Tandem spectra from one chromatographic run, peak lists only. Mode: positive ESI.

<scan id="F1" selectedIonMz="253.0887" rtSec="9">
<mzs>59.063 116.968 134.978 195.036 253.089</mzs>
<intensities>3557 5483 490 10000 1259</intensities>
</scan>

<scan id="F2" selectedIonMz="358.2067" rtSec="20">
<mzs>89.057 103.034 131.063 133.077 152.058 177.100 191.077 207.109 235.105 295.152 297.136 323.150 341.075 341.162</mzs>
<intensities>1390 1774 412 1284 591 1277 450 444 499 559 414 677 4937 10000</intensities>
</scan>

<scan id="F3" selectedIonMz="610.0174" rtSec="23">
<mzs>112.896 114.894 136.935 166.954 218.944 219.028 252.861 268.832 268.847 276.898 278.894 284.974 288.757 289.960 292.879 326.991 332.005 372.026 429.909 444.705 469.752 491.000 527.707 527.893 527.914</mzs>
<intensities>7929 5331 2183 1607 1840 6902 1483 3059 2040 7240 1038 6297 4226 5293 3193 8993 3400 3598 5156 3932 6737 5513 4286 10000 8572</intensities>
</scan>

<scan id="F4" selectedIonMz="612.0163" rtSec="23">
<mzs>112.897 114.896 136.942 149.993 168.952 191.988 193.998 201.933 202.970 218.947 234.920 241.996 260.921 268.829 270.825 273.824 276.911 283.954 284.967 290.763 292.869 292.878 294.879 300.954 302.947 316.924 333.965 349.960 430.728 436.827 448.012 516.826 551.830</mzs>
<intensities>9855 9412 4078 1219 647 10000 1387 2121 709 4419 2289 2324 3217 3146 2457 2471 1657 1677 840 1698 4137 4928 6835 2590 1733 7089 909 2794 1033 1040 3160 2263 4675</intensities>
</scan>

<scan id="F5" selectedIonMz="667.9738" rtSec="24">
<mzs>112.895 114.894 136.942 165.967 218.950 219.029 242.002 252.865 268.828 268.847 270.831 272.833 276.922 278.897 279.897 292.878 294.876 296.868 300.956 316.920 323.020 347.976 366.973 382.951 450.802 456.869 462.680 466.747 487.901 503.698 503.912 516.825 569.920 585.889 585.995 626.835</mzs>
<intensities>10000 5178 5581 2263 5850 1950 5123 3142 3240 1440 5058 7255 4384 1467 1470 6762 9805 6807 1523 3517 2369 4916 1682 1718 1866 3754 3780 3796 7274 3942 5915 5990 3146 1595 3189 2200</intensities>
</scan>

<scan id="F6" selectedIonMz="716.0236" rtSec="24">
<mzs>112.898 114.890 136.941 191.987 194.003 268.828 270.821 276.896 278.893 290.014 292.872 294.873 296.873 300.946 316.929 346.930 372.014 440.906 459.888 516.841 517.844 520.051 535.797 535.841 551.744 552.012 556.856 557.854 617.802 620.715 678.859</mzs>
<intensities>3982 1499 2776 1937 487 1720 1726 4656 1752 595 10000 5403 3614 4851 4979 1954 1349 2936 2999 2385 1591 797 2429 3237 1643 1643 2476 7429 869 1743 3645</intensities>
</scan>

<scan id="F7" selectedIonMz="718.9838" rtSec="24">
<mzs>112.896 136.941 202.971 218.939 260.928 268.829 276.904 284.974 292.877 300.950 308.845 316.922 358.747 358.905 382.959 398.927 414.922 440.752 440.912 456.880 464.797 464.945 472.864 480.924 522.761 522.930 538.718 538.786 538.889 546.785 546.954 554.863 562.934 620.718 620.887 636.859</mzs>
<intensities>2748 1444 931 1562 712 865 7936 2076 10000 5049 715 2413 899 514 862 541 552 640 4126 6408 584 1002 2768 2102 1162 1860 708 629 9607 1109 1189 8360 1448 1858 3825 2310</intensities>
</scan>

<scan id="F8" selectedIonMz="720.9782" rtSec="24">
<mzs>112.896 114.892 136.942 218.944 268.836 270.827 276.904 278.899 292.877 294.875 300.951 308.860 316.914 360.909 360.945 376.872 382.957 398.924 442.734 442.909 458.877 464.959 466.772 524.740 524.914 540.714 540.886 546.787 556.858 564.926 578.892 622.739 622.872 622.891 638.860 638.907</mzs>
<intensities>1583 1644 1693 1244 1987 1365 2161 3911 3511 10000 1789 1074 1020 1016 1016 2003 1346 1068 1206 3698 3719 988 1651 1576 2450 1066 2285 1072 5163 1362 919 1430 1144 4141 1159 1159</intensities>
</scan>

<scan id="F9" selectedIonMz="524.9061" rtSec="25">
<mzs>98.922 112.894 114.894 136.943 136.976 136.990 180.965 202.973 260.930 262.920 262.932 268.823 270.827 278.901 284.960 286.801 292.877 294.876 300.946 360.890 368.821 426.763 426.927 442.733 442.761 442.891 442.915 450.800 464.961 524.911</mzs>
<intensities>752 2158 5073 1404 885 531 610 431 977 1226 735 744 1245 7163 2042 1025 2070 2542 3074 3447 291 3125 2188 637 318 1592 3501 321 1467 10000</intensities>
</scan>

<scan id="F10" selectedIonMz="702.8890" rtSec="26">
<mzs>112.897 136.940 218.948 234.915 260.926 268.831 276.904 284.973 292.875 300.945 308.855 310.853 316.923 332.901 334.900 398.926 440.905 456.857 456.884 464.942 472.854 480.914 506.795 522.917 538.885 538.908 546.934 546.961 562.925 570.856 594.892 604.781 604.917 620.901 672.829 702.890</mzs>
<intensities>2177 3572 3574 4368 3374 1558 6187 1924 5435 5156 1669 4641 3044 5742 1564 3416 5327 1624 2030 1229 1239 2291 5435 5864 1764 2646 1777 3555 4731 1361 1853 3669 5840 4971 1478 10000</intensities>
</scan>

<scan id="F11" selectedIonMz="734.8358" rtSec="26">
<mzs>112.896 136.943 218.942 234.921 276.900 292.876 300.951 316.921 324.900 374.874 390.852 398.930 456.879 472.839 472.860 480.932 480.983 498.880 538.890 554.687 554.854 562.934 562.958 570.831 578.903 636.862 638.338 652.828 734.846</mzs>
<intensities>798 735 972 405 1595 6880 574 2749 358 1024 1046 2113 4553 1006 2455 1015 290 591 3433 311 5977 627 314 4265 1909 4077 334 676 10000</intensities>
</scan>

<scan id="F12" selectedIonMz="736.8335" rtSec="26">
<mzs>112.896 114.892 133.085 136.940 218.945 222.989 234.918 276.901 278.891 278.900 292.879 294.874 294.909 300.951 302.945 316.920 318.919 376.875 456.879 458.879 472.856 474.854 474.876 480.925 540.882 556.855 564.920 572.825 572.850 580.891 638.855 638.876 638.916 638.949 736.830</mzs>
<intensities>573 468 311 1479 1462 537 413 1644 1125 300 3384 5840 463 935 704 1599 1444 872 480 2764 781 1566 783 1281 2253 5757 641 2581 323 649 4736 1816 454 1362 10000</intensities>
</scan>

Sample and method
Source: Homo sapiens
Time: baseline
Clinical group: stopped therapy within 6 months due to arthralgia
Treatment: before aromatase inhibitor therapy
Material: serum
Method: positive mode
Study: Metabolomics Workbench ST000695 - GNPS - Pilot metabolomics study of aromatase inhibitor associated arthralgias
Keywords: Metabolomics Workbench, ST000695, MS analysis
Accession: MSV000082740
